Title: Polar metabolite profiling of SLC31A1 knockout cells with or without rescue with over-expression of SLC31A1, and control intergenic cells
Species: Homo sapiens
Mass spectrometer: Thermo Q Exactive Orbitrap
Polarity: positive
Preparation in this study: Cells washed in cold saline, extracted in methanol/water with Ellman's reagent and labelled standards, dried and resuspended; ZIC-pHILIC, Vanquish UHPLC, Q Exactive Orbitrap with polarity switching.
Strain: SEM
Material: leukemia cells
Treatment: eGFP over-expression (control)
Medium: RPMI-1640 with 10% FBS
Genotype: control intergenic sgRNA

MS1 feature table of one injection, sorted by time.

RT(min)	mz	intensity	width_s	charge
1.29	143.081	1.8e6	6	-
1.29	158.129	1.8e6	6	-
1.29	180.077	1.8e6	6	-
1.29	255.135	1.8e6	6	-
1.29	210.098	1.8e6	6	-
1.29	224.150	1.8e6	6	-
1.29	198.124	1.8e6	6	-
1.29	286.141	1.8e6	6	-
1.29	151.087	1.8e6	6	-
1.29	300.157	1.7e6	8	-
1.29	221.114	1.7e6	6	-
1.29	219.099	1.7e6	6	-
1.29	228.124	1.7e6	6	-
1.29	201.113	1.7e6	6	-
1.29	258.135	1.7e6	6	-
1.29	153.102	1.7e6	6	-
1.29	252.145	1.7e6	6	-
1.29	285.146	1.7e6	10	-
1.29	176.082	1.7e6	6	-
1.29	155.081	1.7e6	6	-
1.29	171.087	1.7e6	6	-
1.29	256.130	1.7e6	6	-
1.29	203.129	1.7e6	6	-
1.29	291.156	1.7e6	10	-
1.29	239.114	1.7e6	6	-
1.29	192.113	1.7e6	6	-
1.29	251.125	1.6e6	6	-
1.29	237.134	1.6e6	6	-
1.29	212.114	1.6e6	6	-
1.29	241.120	1.6e6	6	-
1.29	274.141	1.6e6	6	-
1.29	182.103	1.6e6	6	-
1.29	215.104	1.6e6	6	-
1.29	287.161	1.6e6	6	-
1.29	279.156	1.6e6	6	-
1.29	260.114	1.6e6	10	-
1.29	117.102	1.5e6	11	-
1.29	169.072	1.5e6	6	-
1.29	266.125	1.5e6	8	-
1.29	181.072	1.5e6	6	-
1.29	275.161	1.5e6	6	-
1.29	157.108	1.5e6	13	-
1.29	263.161	1.5e6	6	-
1.29	288.157	1.5e6	6	-
1.29	257.151	1.5e6	6	-
1.29	129.066	1.5e6	6	-
1.29	240.145	1.5e6	6	-
1.29	260.151	1.5e6	8	-
1.29	307.151	1.5e6	8	-
1.29	254.125	1.5e6	10	-
1.29	233.140	1.5e6	10	-
1.29	227.114	1.5e6	6	-
1.29	301.141	1.5e6	10	-
1.29	276.146	1.4e6	10	-
1.29	160.087	1.4e6	6	-
1.29	316.152	1.4e6	8	-
1.29	303.156	1.4e6	8	-
1.29	142.134	1.4e6	10	-
1.29	293.136	1.4e6	10	-
1.29	298.141	1.4e6	8	-
1.29	210.124	1.4e6	8	-
1.29	208.156	1.4e6	10	-
1.29	189.077	1.4e6	6	-
1.29	194.129	1.4e6	11	-
1.29	258.146	1.4e6	6	-
1.29	193.145	1.4e6	6	-
1.29	143.118	1.3e6	10	-
1.29	225.098	1.3e6	8	-
1.29	157.097	1.3e6	13	-
1.29	166.061	1.3e6	6	-
1.29	278.125	1.3e6	8	-
1.29	190.097	1.3e6	6	-
1.29	239.150	1.3e6	8	-
1.29	166.134	1.3e6	6	-
1.29	318.167	1.3e6	10	-
1.29	220.155	1.3e6	6	-
1.29	262.141	1.3e6	6	-
1.29	208.108	1.3e6	8	-
1.29	274.130	1.3e6	8	-
1.29	223.130	1.3e6	6	-
1.29	162.066	1.3e6	6	-
1.29	146.092	1.3e6	6	-
1.29	249.109	1.3e6	6	-
1.29	270.146	1.3e6	6	-
1.29	150.077	1.3e6	6	-
1.29	280.140	1.3e6	10	-
1.29	174.077	1.3e6	18	-
1.29	141.113	1.3e6	8	-
1.29	216.088	1.3e6	5	-
1.29	252.109	1.3e6	8	-
1.29	213.134	1.2e6	6	-
1.29	198.099	1.2e6	14	-
1.29	240.109	1.2e6	8	-
1.29	260.125	1.2e6	6	-
1.29	302.136	1.2e6	10	-
1.29	127.050	1.2e6	6	-
1.29	237.146	1.2e6	6	-
1.29	136.050	1.2e6	6	-
1.29	185.140	1.2e6	6	-
1.29	257.114	1.2e6	6	-
1.29	153.066	1.2e6	6	-
1.29	304.152	1.2e6	8	-
1.29	284.125	1.2e6	11	-
1.29	223.155	1.2e6	11	-
1.29	278.161	1.2e6	10	-
1.29	302.172	1.2e6	19	-
1.29	151.061	1.2e6	6	-
1.29	186.087	1.2e6	8	-
1.29	135.055	1.2e6	6	-
1.29	249.135	1.2e6	8	-
1.29	261.109	1.2e6	10	-
1.29	251.114	1.2e6	13	-
1.29	231.124	1.2e6	6	-
1.29	319.151	1.2e6	11	-
1.29	219.088	1.2e6	13	-
1.29	253.129	1.2e6	8	-
1.29	200.103	1.2e6	10	-
1.29	272.125	1.2e6	6	-
1.29	99.066	1.2e6	6	-
1.29	198.087	1.2e6	11	-
1.29	200.093	1.2e6	6	-
1.29	314.172	1.2e6	10	-
1.29	276.157	1.1e6	6	-
1.29	115.050	1.1e6	6	-
1.29	282.146	1.1e6	5	-
1.29	237.098	1.1e6	11	-
1.29	241.129	1.1e6	6	-
1.29	237.109	1.1e6	10	-
1.29	149.071	1.1e6	6	-
1.29	326.172	1.1e6	8	-
1.29	266.161	1.1e6	14	-
1.29	205.145	1.1e6	6	-
1.29	244.130	1.1e6	6	-
1.29	264.109	1.1e6	13	-
1.29	232.156	1.1e6	8	-
1.29	312.157	1.1e6	21	-
1.29	211.155	1.1e6	6	-
1.29	227.104	1.1e6	6	-
1.29	173.103	1.1e6	6	-
1.29	281.136	1.1e6	11	-
1.29	328.152	1.1e6	10	-
1.29	231.099	1.1e6	6	-
1.29	327.168	1.1e6	10	-
1.29	137.107	1.1e6	13	-
1.29	293.172	1.1e6	11	-
1.29	209.115	1.0e6	10	-
1.29	146.071	1.0e6	6	-
1.29	330.167	1.0e6	8	-
1.29	315.156	1.0e6	11	-
1.29	143.093	1.0e6	10	-
1.29	130.061	1.0e6	6	-
1.29	233.103	1.0e6	10	-
1.29	268.140	1.0e6	10	-
1.29	272.162	1.0e6	18	-
1.29	208.083	9.9e5	8	-
1.29	290.136	9.9e5	10	-
1.29	317.172	9.9e5	13	-
1.29	191.104	9.7e5	18	-
1.29	212.103	9.7e5	8	-
1.29	246.099	9.7e5	18	-
1.29	247.166	9.7e5	18	-
1.29	253.141	9.6e5	6	-
1.29	110.060	9.4e5	6	-
1.29	306.167	9.3e5	6	-
1.29	207.135	9.3e5	10	-
1.29	314.136	9.2e5	14	-
1.29	292.140	9.2e5	18	-
1.29	299.162	9.2e5	8	-
1.29	267.156	9.1e5	8	-
1.29	133.076	9.1e5	10	-
1.29	292.152	9.1e5	8	-
1.29	305.172	9.1e5	16	-
1.29	251.161	9.0e5	6	-
1.29	215.114	9.0e5	10	-
1.29	242.140	9.0e5	5	-
1.29	112.076	8.9e5	8	-
1.29	187.119	8.9e5	8	-
1.29	339.168	8.8e5	18	-
1.29	250.166	8.7e5	10	-
1.29	284.162	8.5e5	13	-
1.29	238.166	8.4e5	10	-
1.29	242.115	8.4e5	6	-
1.29	229.129	8.4e5	10	-
1.29	332.183	8.4e5	18	-
1.29	289.177	8.4e5	18	-
1.29	268.131	8.4e5	10	-
1.29	287.125	8.4e5	18	-
1.29	242.124	8.3e5	18	-
1.29	135.092	8.1e5	16	-
1.29	342.167	8.1e5	18	-
1.29	178.072	8.0e5	6	-
1.29	163.061	8.0e5	16	-
1.29	201.134	7.9e5	16	-
1.29	272.150	7.9e5	19	-
1.29	259.166	7.9e5	5	-
1.29	207.099	7.9e5	21	-
1.29	127.123	7.8e5	8	-
1.29	290.172	7.7e5	19	-
1.29	230.115	7.5e5	16	-
1.29	114.055	7.5e5	5	-
